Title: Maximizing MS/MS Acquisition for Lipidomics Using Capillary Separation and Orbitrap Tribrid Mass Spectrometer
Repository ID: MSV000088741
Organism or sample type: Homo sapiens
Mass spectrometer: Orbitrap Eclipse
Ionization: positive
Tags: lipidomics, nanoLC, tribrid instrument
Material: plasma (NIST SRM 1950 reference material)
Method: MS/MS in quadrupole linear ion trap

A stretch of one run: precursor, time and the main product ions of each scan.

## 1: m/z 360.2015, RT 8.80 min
260.1010 (23) 220.0970 (7) 216.1301 (39) 184.1520 (6)
176.1360 (18) 162.9580 (10) 158.9960 (32) 142.0780 (16)
123.1210 (32) 115.0570 (8) 102.1081 (100) 100.0410 (14)
99.0691 (20) 88.0241 (5) 84.1060 (8) 80.9660 (9)
73.0360 (7) 61.9911 (7)

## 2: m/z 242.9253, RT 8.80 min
202.1320 (38) 193.1190 (15) 184.9420 (18) 158.8931 (6)
144.9931 (19) 143.0670 (50) 123.0810 (44) 116.1040 (12)
102.9840 (14) 102.0760 (100) 85.0311 (14) 84.0920 (13)
83.0040 (7) 81.0591 (30) 66.9980 (7) 62.0191 (13)
56.9671 (20) 54.9761 (7)

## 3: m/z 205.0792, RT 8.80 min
189.1050 (9) 166.0320 (64) 165.0880 (14) 164.0260 (26)
162.9821 (7) 161.0080 (4) 149.0440 (5) 147.0590 (11)
133.0520 (6) 124.9471 (7) 123.1400 (6) 121.0920 (4)
109.1390 (6) 91.0100 (5) 89.0360 (4) 80.9191 (100)
56.9831 (6) 54.9990 (4)

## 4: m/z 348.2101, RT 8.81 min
291.0020 (19) 289.0370 (8) 232.8510 (9) 230.9200 (14)
229.0040 (13) 212.9420 (12) 185.1060 (100) 184.0780 (93)
147.0450 (43) 145.0240 (22) 123.0950 (8) 90.8650 (10)
85.0790 (9) 84.1070 (8) 83.0230 (23) 80.9930 (15)
64.9330 (8) 56.8920 (13)

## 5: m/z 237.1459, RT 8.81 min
220.0760 (100) 219.0141 (71) 190.9321 (76) 179.0571 (52)
176.9720 (45) 160.9830 (30) 140.9130 (31) 136.9791 (30)
135.0060 (32) 123.0580 (33) 121.0220 (34) 107.0081 (30)
95.0300 (69) 90.9601 (68) 83.0740 (31) 80.9560 (33)
58.9061 (56) 57.0750 (37)

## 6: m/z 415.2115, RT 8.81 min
356.9260 (6) 354.9571 (7) 344.9561 (22) 289.0401 (10)
278.8960 (5) 234.9861 (6) 220.9510 (14) 219.0300 (6)
209.0851 (6) 158.9711 (5) 142.9510 (37) 133.0191 (4)
123.1360 (9) 119.0360 (100) 90.9611 (20) 83.0000 (7)
80.9450 (17) 72.9340 (6)

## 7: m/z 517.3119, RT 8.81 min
470.2670 (20) 459.3130 (17) 449.3231 (68) 354.9570 (16)
329.2050 (14) 328.3911 (19) 302.1891 (29) 257.2430 (43)
254.9611 (16) 239.0171 (29) 225.0770 (38) 221.0910 (39)
200.2480 (48) 184.1510 (22) 180.9441 (13) 123.0050 (44)
102.1200 (100) 91.0141 (13)

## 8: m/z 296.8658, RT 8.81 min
236.9321 (12) 229.0810 (25) 227.0410 (95) 225.0810 (40)
217.0421 (13) 171.0150 (37) 164.9951 (17) 161.0500 (26)
133.0751 (40) 120.9260 (13) 93.0890 (17) 90.9530 (63)
82.9780 (18) 80.8870 (100) 78.9741 (31) 73.0250 (22)
64.9191 (23) 54.9851 (32)

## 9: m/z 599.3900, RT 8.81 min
499.3151 (27) 467.3000 (5) 416.2970 (7) 385.2680 (44)
384.8690 (4) 302.1551 (17) 298.1980 (86) 285.1500 (12)
245.2370 (4) 216.0791 (90) 202.1790 (9) 184.1541 (100)
166.1760 (11) 159.0570 (4) 128.1520 (4) 123.1301 (23)
102.0701 (32) 84.1090 (9)

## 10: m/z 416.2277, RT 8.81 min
416.2241 (66) 284.1641 (6) 242.0960 (4) 228.0800 (2)
216.0421 (100) 202.0681 (59) 175.9521 (9) 161.9200 (4)
159.0800 (8) 145.0300 (3) 142.9770 (3) 123.1100 (41)
120.0900 (5) 119.0691 (10) 102.1400 (4) 91.0340 (3)
84.0500 (3) 81.0840 (5)

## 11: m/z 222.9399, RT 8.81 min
208.9450 (6) 205.1020 (17) 181.0560 (3) 177.0480 (9)
164.9550 (4) 163.0730 (6) 148.9720 (100) 135.0831 (4)
104.9831 (4) 100.0400 (5) 97.0111 (5) 95.0670 (4)
93.0180 (11) 91.9790 (4) 91.0551 (21) 74.9970 (7)
73.0340 (15) 57.0110 (4)

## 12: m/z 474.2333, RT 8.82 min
416.1041 (3) 376.3151 (3) 342.0120 (3) 332.9360 (5)
260.0790 (68) 242.1481 (3) 220.0071 (5) 217.0471 (3)
216.1171 (100) 202.1440 (3) 177.0050 (3) 176.0330 (8)
164.9431 (3) 158.9640 (14) 123.0640 (28) 115.1160 (5)
102.0910 (6) 80.9931 (7)

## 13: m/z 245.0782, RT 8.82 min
227.0510 (49) 222.1010 (36) 204.0201 (54) 202.0420 (30)
185.0240 (40) 162.9270 (19) 161.0950 (20) 144.9861 (99)
144.0170 (45) 126.0960 (31) 105.0851 (20) 99.0971 (48)
84.9891 (26) 84.0520 (100) 83.0110 (37) 81.0241 (39)
64.9290 (42) 54.9340 (50)

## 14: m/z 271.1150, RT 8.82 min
253.0970 (7) 220.9460 (8) 213.0390 (10) 202.9720 (11)
170.9800 (7) 144.9951 (15) 142.0480 (13) 134.9480 (100)
123.0220 (10) 116.9730 (10) 104.9800 (51) 102.0940 (7)
99.0760 (6) 90.9720 (8) 88.0660 (9) 82.9470 (16)
80.9480 (18) 56.9431 (6)

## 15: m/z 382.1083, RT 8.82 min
364.0370 (10) 323.8980 (14) 321.9601 (7) 313.9680 (6)
286.2671 (7) 260.1200 (6) 241.0231 (100) 213.9281 (6)
202.1450 (6) 175.9171 (6) 164.0210 (69) 159.0011 (6)
128.1141 (8) 123.0680 (8) 120.0360 (10) 97.0450 (7)
90.9640 (14) 80.9320 (30)

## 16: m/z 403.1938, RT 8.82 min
300.0470 (19) 296.1050 (41) 295.0320 (15) 267.0020 (17)
240.1561 (18) 239.1611 (24) 226.0661 (45) 225.0220 (36)
221.9910 (23) 217.0150 (14) 197.0211 (18) 171.0341 (17)
149.0311 (17) 123.0100 (31) 100.0091 (38) 99.0461 (100)
82.9190 (15) 80.9100 (36)

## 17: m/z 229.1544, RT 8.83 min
211.1520 (3) 201.0530 (3) 142.0720 (5) 114.8770 (3)
114.0851 (9) 109.0290 (4) 107.9660 (4) 100.0861 (100)
97.0901 (4) 95.1030 (5) 92.9341 (4) 90.9510 (4)
88.0110 (10) 83.0520 (5) 80.9490 (8) 68.9670 (15)
56.9230 (4) 54.9501 (6)

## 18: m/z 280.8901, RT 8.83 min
267.0571 (45) 265.0420 (25) 225.0630 (14) 222.8830 (78)
221.1411 (28) 220.7820 (32) 174.8871 (29) 165.0230 (36)
163.0020 (34) 144.9070 (67) 143.0480 (19) 123.1041 (16)
117.0780 (34) 104.9420 (30) 90.9360 (55) 82.9191 (100)
81.0181 (89) 73.0120 (23)

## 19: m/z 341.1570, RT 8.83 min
325.0670 (12) 283.1310 (10) 272.9991 (20) 244.9110 (10)
222.8660 (12) 220.8610 (8) 209.1020 (13) 204.9880 (9)
164.9660 (16) 146.8900 (20) 144.9160 (9) 104.9840 (9)
99.0861 (100) 91.0780 (73) 82.9410 (11) 80.9291 (20)
73.0220 (58) 54.8960 (15)

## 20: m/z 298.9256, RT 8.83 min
281.0991 (100) 240.9070 (8) 213.2090 (4) 184.8790 (4)
172.8961 (4) 170.9881 (3) 165.0070 (16) 164.1090 (6)
162.9491 (11) 135.0170 (6) 123.1410 (6) 117.0210 (10)
105.0421 (18) 90.9950 (8) 82.8901 (10) 80.9850 (19)
68.9871 (4) 57.0371 (4)

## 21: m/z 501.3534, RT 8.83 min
471.3960 (13) 443.0061 (20) 441.0370 (13) 401.3050 (67)
257.0410 (46) 255.1201 (20) 236.9961 (13) 202.9971 (34)
202.0211 (16) 200.1190 (63) 197.1230 (19) 184.1550 (28)
180.9850 (18) 159.0700 (16) 123.1291 (58) 102.0790 (100)
84.0440 (13) 80.9431 (19)

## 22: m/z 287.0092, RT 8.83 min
269.1380 (12) 240.8950 (10) 227.0900 (10) 218.9280 (13)
209.0060 (11) 200.9800 (11) 188.9220 (24) 170.9180 (10)
166.9810 (21) 158.9930 (11) 143.0250 (11) 111.0981 (11)
98.9900 (23) 90.9560 (38) 82.8901 (100) 80.9161 (40)
68.9580 (10) 62.9101 (8)

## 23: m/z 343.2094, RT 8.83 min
327.2020 (7) 226.0691 (7) 216.0161 (7) 203.0720 (100)
202.1070 (8) 164.0201 (14) 145.0550 (4) 144.1001 (38)
142.9861 (5) 133.0400 (7) 123.0540 (25) 104.9120 (5)
102.0800 (8) 87.0610 (7) 86.0480 (14) 83.0090 (5)
80.9680 (15) 56.9960 (5)

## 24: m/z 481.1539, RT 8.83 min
422.9800 (35) 413.0180 (25) 365.0520 (42) 345.0380 (47)
287.0941 (33) 249.0290 (39) 243.0530 (27) 227.1010 (45)
218.9710 (100) 216.9610 (52) 208.9430 (54) 164.8090 (32)
158.9510 (62) 143.0750 (28) 123.0741 (30) 90.9270 (73)
82.9530 (62) 80.8890 (63)

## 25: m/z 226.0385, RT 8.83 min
207.0750 (4) 188.9621 (3) 165.0340 (4) 149.0021 (3)
146.9810 (10) 123.0121 (3) 121.1271 (3) 116.9970 (9)
109.0331 (4) 104.9911 (100) 99.0440 (4) 95.0951 (4)
81.0800 (22) 78.9800 (6) 68.8990 (5) 62.8980 (3)
56.9830 (6) 54.9071 (52)

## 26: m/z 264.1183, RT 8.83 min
247.0401 (3) 246.0840 (5) 222.0531 (100) 221.1681 (6)
220.1150 (5) 206.1510 (7) 204.9430 (2) 204.1051 (54)
202.0630 (4) 144.0450 (8) 123.0720 (7) 109.0110 (2)
87.0831 (2) 82.9830 (6) 80.8991 (11) 62.0080 (3)
57.8890 (6) 56.9420 (3)

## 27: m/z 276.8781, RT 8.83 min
259.0091 (4) 240.9991 (4) 235.2810 (14) 234.9660 (8)
221.0711 (8) 218.9530 (14) 217.1560 (8) 174.9671 (4)
161.0780 (9) 158.9640 (4) 157.0110 (17) 151.0380 (5)
140.9520 (20) 133.0110 (5) 90.9731 (17) 82.9370 (75)
80.9940 (100) 57.0490 (5)

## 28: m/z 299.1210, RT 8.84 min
281.0580 (100) 241.1170 (3) 240.7290 (5) 231.0450 (4)
164.9880 (18) 164.0780 (5) 162.9990 (11) 144.9030 (3)
135.0190 (8) 123.1040 (6) 117.0181 (8) 105.0050 (17)
91.1010 (7) 82.9370 (9) 80.9690 (22) 68.9750 (4)
56.9240 (5) 54.9210 (3)

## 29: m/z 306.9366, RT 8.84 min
289.1710 (14) 264.9200 (8) 249.0230 (100) 246.8431 (16)
213.0760 (21) 191.0210 (60) 188.9851 (12) 186.8220 (15)
170.9290 (55) 169.0241 (19) 159.1030 (8) 148.9051 (10)
123.0760 (13) 120.9901 (43) 99.1070 (8) 91.0110 (78)
82.9120 (12) 80.9730 (35)

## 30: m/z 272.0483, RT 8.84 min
254.1550 (11) 214.1420 (8) 203.1581 (7) 201.9800 (9)
164.0160 (14) 143.1360 (7) 140.1000 (15) 136.0540 (7)
135.0011 (8) 123.1480 (45) 111.0780 (7) 104.9030 (6)
102.0631 (10) 98.9840 (6) 84.0250 (13) 81.0741 (27)
57.9721 (100) 56.9811 (10)

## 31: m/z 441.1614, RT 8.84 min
383.0391 (23) 373.0041 (25) 351.9850 (20) 341.1461 (19)
323.0880 (14) 315.1280 (24) 305.0290 (24) 236.9410 (17)
189.0370 (14) 184.1940 (38) 135.0310 (20) 123.1410 (33)
102.1050 (59) 99.1150 (100) 91.0200 (16) 84.1101 (15)
82.8980 (15) 80.9680 (69)

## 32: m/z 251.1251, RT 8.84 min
233.0311 (18) 190.9310 (9) 164.9371 (6) 163.0240 (5)
153.0600 (4) 148.9821 (25) 135.0141 (31) 121.0370 (5)
119.9650 (5) 109.0920 (4) 107.0690 (5) 99.0060 (17)
95.0730 (10) 89.0000 (4) 82.9900 (6) 80.8980 (12)
58.9601 (100) 57.0111 (13)

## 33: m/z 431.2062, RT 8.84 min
370.8790 (8) 361.0210 (9) 226.8441 (62) 217.1281 (100)
216.0641 (94) 208.9030 (13) 176.0240 (8) 158.9680 (92)
134.9801 (24) 124.1420 (13) 123.0990 (29) 119.0431 (49)
117.0550 (7) 115.0440 (6) 107.1381 (7) 99.0310 (30)
90.9751 (61) 80.9680 (10)

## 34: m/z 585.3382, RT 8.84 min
485.1570 (40) 467.2060 (11) 449.1340 (7) 402.2840 (12)
385.2031 (52) 371.1990 (64) 324.2650 (16) 302.2320 (13)
285.2840 (7) 284.2491 (97) 216.0901 (100) 202.1310 (74)
184.1270 (54) 140.1161 (10) 123.1600 (44) 102.0981 (62)
84.0200 (9) 81.0810 (7)

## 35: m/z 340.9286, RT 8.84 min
324.9150 (24) 282.9211 (23) 273.0700 (15) 246.9670 (12)
245.1110 (11) 244.8090 (12) 222.8620 (29) 204.9440 (23)
164.9010 (37) 146.9070 (30) 144.8740 (16) 123.0151 (17)
105.0470 (20) 99.1100 (54) 91.0780 (100) 82.9441 (23)
80.9790 (50) 72.9081 (50)

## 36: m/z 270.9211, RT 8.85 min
243.0190 (5) 221.0300 (7) 213.0230 (7) 202.9870 (14)
202.1260 (6) 164.9130 (5) 144.9731 (13) 142.0091 (8)
134.9330 (100) 123.1460 (11) 117.0591 (12) 104.9690 (54)
102.0711 (6) 96.9951 (5) 90.9760 (6) 88.0120 (7)
82.9420 (13) 80.9800 (24)

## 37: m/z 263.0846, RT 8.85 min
245.1700 (6) 221.0260 (86) 205.1081 (11) 203.0280 (49)
189.0481 (8) 164.9630 (14) 163.9770 (24) 162.9281 (21)
146.9390 (6) 144.9500 (11) 134.9671 (60) 132.9720 (6)
123.1140 (12) 121.1150 (7) 120.1031 (7) 95.0840 (8)
80.9250 (100) 64.9021 (9)

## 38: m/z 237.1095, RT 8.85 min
220.0581 (71) 191.0750 (55) 181.2030 (34) 178.8450 (26)
177.1380 (41) 148.9181 (31) 140.9340 (29) 137.0851 (36)
133.0211 (30) 123.0441 (26) 121.1200 (29) 111.1290 (31)
109.1480 (35) 104.9690 (29) 95.0770 (45) 90.9840 (100)
81.0130 (31) 59.0050 (46)

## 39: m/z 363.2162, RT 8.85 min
345.0030 (6) 327.1800 (6) 304.8680 (8) 302.9431 (5)
269.0740 (6) 239.9110 (5) 226.8551 (13) 202.1640 (5)
158.9420 (66) 148.9800 (38) 135.0000 (6) 123.1150 (12)
121.0500 (14) 102.0731 (6) 98.9520 (5) 91.0031 (100)
80.9850 (10) 56.9730 (11)

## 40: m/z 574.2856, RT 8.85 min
556.3571 (4) 518.1691 (4) 516.1180 (4) 416.9200 (3)
386.0781 (6) 360.1980 (100) 332.6530 (4) 320.2020 (4)
315.1830 (3) 298.3201 (6) 291.1900 (3) 216.1391 (94)
201.9380 (4) 176.0080 (11) 159.0910 (30) 142.9131 (6)
123.0670 (27) 101.9981 (7)

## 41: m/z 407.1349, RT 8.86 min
348.9630 (29) 347.0381 (17) 339.1960 (14) 338.8070 (21)
334.7951 (27) 307.0551 (13) 290.9410 (19) 289.0620 (35)
270.8930 (68) 233.0140 (16) 230.9630 (21) 202.9930 (62)
144.8640 (18) 134.9711 (100) 123.1080 (21) 102.1210 (20)
90.9470 (21) 82.9191 (27)

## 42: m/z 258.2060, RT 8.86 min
240.0750 (31) 230.1100 (19) 202.0970 (16) 201.0500 (12)
158.0381 (78) 144.9830 (17) 125.9440 (11) 123.0820 (52)
118.0820 (26) 102.0110 (29) 101.0090 (56) 95.0400 (11)
85.0470 (11) 84.0791 (18) 83.1080 (11) 80.9760 (24)
57.9670 (100) 57.0100 (18)

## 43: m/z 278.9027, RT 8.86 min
222.8990 (1) 220.9520 (16) 219.0131 (2) 205.0131 (1)
164.9080 (1) 160.9860 (2) 149.0020 (100) 144.9680 (1)
142.9290 (3) 123.1670 (2) 104.9590 (3) 90.9601 (6)
87.0690 (4) 82.9231 (10) 80.9930 (38) 61.0031 (10)
58.9870 (3) 56.9571 (13)

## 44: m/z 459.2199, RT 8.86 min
369.1121 (20) 322.9700 (16) 299.0770 (80) 295.0351 (29)
255.0290 (20) 239.0161 (69) 226.9780 (33) 225.0040 (100)
221.1380 (64) 216.0750 (30) 197.0640 (21) 167.0141 (59)
148.9420 (46) 135.0520 (19) 123.0170 (29) 90.9970 (17)
80.9550 (18) 72.9400 (16)

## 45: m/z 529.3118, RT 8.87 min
522.3741 (11) 511.4431 (19) 471.1690 (22) 429.2241 (26)
407.2321 (19) 389.1320 (13) 385.2150 (10) 355.3351 (10)
228.1320 (16) 222.7950 (20) 216.0131 (19) 209.0001 (12)
202.1281 (13) 184.1350 (47) 164.9850 (14) 123.0201 (34)
102.0400 (100) 81.0180 (16)

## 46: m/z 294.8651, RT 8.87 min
227.0530 (14) 225.0511 (71) 216.1010 (14) 202.1131 (16)
193.1100 (5) 184.0941 (3) 158.9830 (29) 145.0130 (7)
143.0560 (10) 123.1360 (21) 102.0780 (13) 90.9501 (100)
84.9930 (4) 84.0320 (7) 81.0141 (14) 73.0660 (12)
64.9310 (3) 57.0340 (7)

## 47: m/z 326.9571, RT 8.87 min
286.9540 (14) 269.1520 (12) 268.7761 (11) 250.8510 (12)
232.9450 (13) 230.9130 (14) 208.9370 (16) 191.0480 (52)
188.9561 (19) 174.9420 (14) 163.9991 (15) 142.9330 (14)
140.9930 (11) 98.9570 (100) 95.1030 (12) 82.9181 (28)
80.9641 (71) 64.9261 (19)

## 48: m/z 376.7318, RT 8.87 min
318.9590 (8) 308.9661 (7) 298.9360 (10) 280.9060 (8)
251.1260 (7) 249.0950 (8) 240.9870 (15) 202.0301 (8)
196.8481 (7) 193.1820 (6) 158.9171 (12) 142.9960 (14)
135.0071 (23) 123.1640 (9) 104.9900 (17) 90.9311 (19)
82.9920 (15) 80.9670 (100)

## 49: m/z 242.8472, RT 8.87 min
216.9480 (6) 212.9620 (5) 202.0430 (28) 193.0831 (14)
184.9230 (27) 158.9880 (5) 145.0381 (14) 143.0031 (45)
123.0890 (36) 103.0550 (10) 102.0851 (100) 85.0080 (12)
83.0880 (11) 81.0171 (22) 67.0241 (6) 61.9811 (12)
57.0050 (15) 43.9961 (6)

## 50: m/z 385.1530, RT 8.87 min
329.1400 (35) 301.0320 (19) 270.7870 (52) 246.0190 (23)
241.0650 (20) 227.0231 (51) 225.0680 (30) 193.0711 (25)
191.0160 (29) 188.9300 (18) 182.9261 (24) 149.0200 (20)
142.9440 (32) 134.9680 (100) 123.0680 (40) 102.0450 (23)
91.0980 (19) 81.0070 (55)

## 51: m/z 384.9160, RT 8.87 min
334.7560 (60) 298.9650 (18) 285.2310 (17) 284.7470 (15)
284.2400 (24) 248.9850 (23) 239.0521 (24) 234.1190 (17)
225.0251 (48) 221.0831 (24) 202.0690 (44) 193.1400 (16)
190.9440 (21) 184.1370 (34) 123.1220 (49) 102.0770 (100)
99.0610 (16) 80.9700 (41)

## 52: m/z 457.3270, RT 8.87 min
437.1940 (16) 407.4401 (32) 371.2250 (19) 357.3320 (29)
335.1530 (55) 328.3170 (15) 320.9760 (16) 285.2180 (32)
246.0830 (29) 233.9971 (17) 203.0531 (20) 202.0461 (56)
184.0510 (40) 143.1280 (21) 133.0620 (19) 124.1300 (20)
123.1200 (100) 80.9460 (46)

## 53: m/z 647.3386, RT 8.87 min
511.3510 (6) 457.0660 (7) 433.2000 (62) 389.2720 (6)
386.0730 (7) 361.1550 (6) 298.1550 (10) 249.0881 (6)
242.2050 (6) 216.1920 (100) 208.0590 (7) 202.0350 (19)
184.1341 (5) 158.9150 (10) 123.0670 (38) 84.0190 (7)
83.0941 (6) 81.1000 (6)

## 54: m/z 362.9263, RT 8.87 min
312.8120 (4) 304.9210 (13) 303.1210 (3) 302.7480 (4)
267.1111 (3) 246.8660 (5) 244.8781 (7) 226.9300 (12)
202.0420 (5) 158.9470 (64) 148.9341 (13) 123.1030 (5)
121.1550 (3) 102.1110 (6) 96.8880 (3) 90.9721 (100)
80.9781 (10) 57.0670 (4)

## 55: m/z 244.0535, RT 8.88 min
226.0970 (65) 216.0381 (20) 180.1900 (31) 164.0470 (46)
163.1100 (19) 159.9770 (36) 144.0381 (100) 104.0940 (33)
103.1001 (24) 102.1261 (30) 97.0490 (20) 86.9760 (35)
84.9260 (53) 83.1130 (99) 81.0240 (24) 73.0350 (19)
69.0130 (18) 54.9221 (74)

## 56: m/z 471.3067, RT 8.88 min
424.2700 (14) 397.0060 (5) 371.8600 (6) 371.2500 (54)
342.9510 (5) 331.0780 (14) 324.2430 (9) 302.0990 (9)
255.0530 (5) 217.0960 (7) 209.2041 (5) 202.1660 (13)
184.1770 (12) 170.1110 (6) 164.8660 (14) 123.1431 (26)
102.1200 (100) 80.9840 (7)

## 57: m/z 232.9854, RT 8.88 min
215.1400 (47) 205.0830 (21) 191.0600 (21) 187.0810 (25)
176.9530 (34) 175.0560 (28) 159.1150 (24) 152.9790 (52)
132.9650 (22) 130.9430 (20) 105.0260 (47) 96.9100 (100)
95.0101 (25) 82.9931 (24) 80.9770 (19) 58.9980 (23)
56.9500 (35) 55.0151 (25)

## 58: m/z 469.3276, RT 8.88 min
452.1920 (100) 451.0981 (52) 439.1130 (9) 423.1270 (15)
411.2031 (13) 385.1490 (9) 369.2490 (29) 343.1740 (20)
329.1451 (9) 302.3040 (8) 289.2500 (10) 288.8040 (8)
286.1230 (20) 202.0340 (6) 168.1340 (43) 123.0471 (24)
112.0190 (6) 80.9600 (10)

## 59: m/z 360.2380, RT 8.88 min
260.0651 (34) 220.1190 (11) 216.0900 (51) 184.1190 (10)
176.0040 (17) 163.0380 (14) 160.0620 (6) 158.9950 (38)
142.0960 (10) 129.0301 (6) 128.0231 (5) 123.1431 (39)
102.0591 (100) 100.0001 (6) 99.0400 (19) 84.1111 (9)
80.9371 (9) 61.9400 (7)

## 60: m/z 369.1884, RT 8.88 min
327.1000 (29) 311.0410 (5) 301.0570 (11) 299.0230 (100)
288.9940 (4) 282.9081 (5) 281.0720 (20) 232.9460 (11)
230.9280 (5) 225.0260 (10) 175.0140 (6) 166.9391 (72)
149.0710 (89) 123.0730 (8) 104.9700 (8) 96.8790 (5)
91.0130 (10) 73.0770 (5)
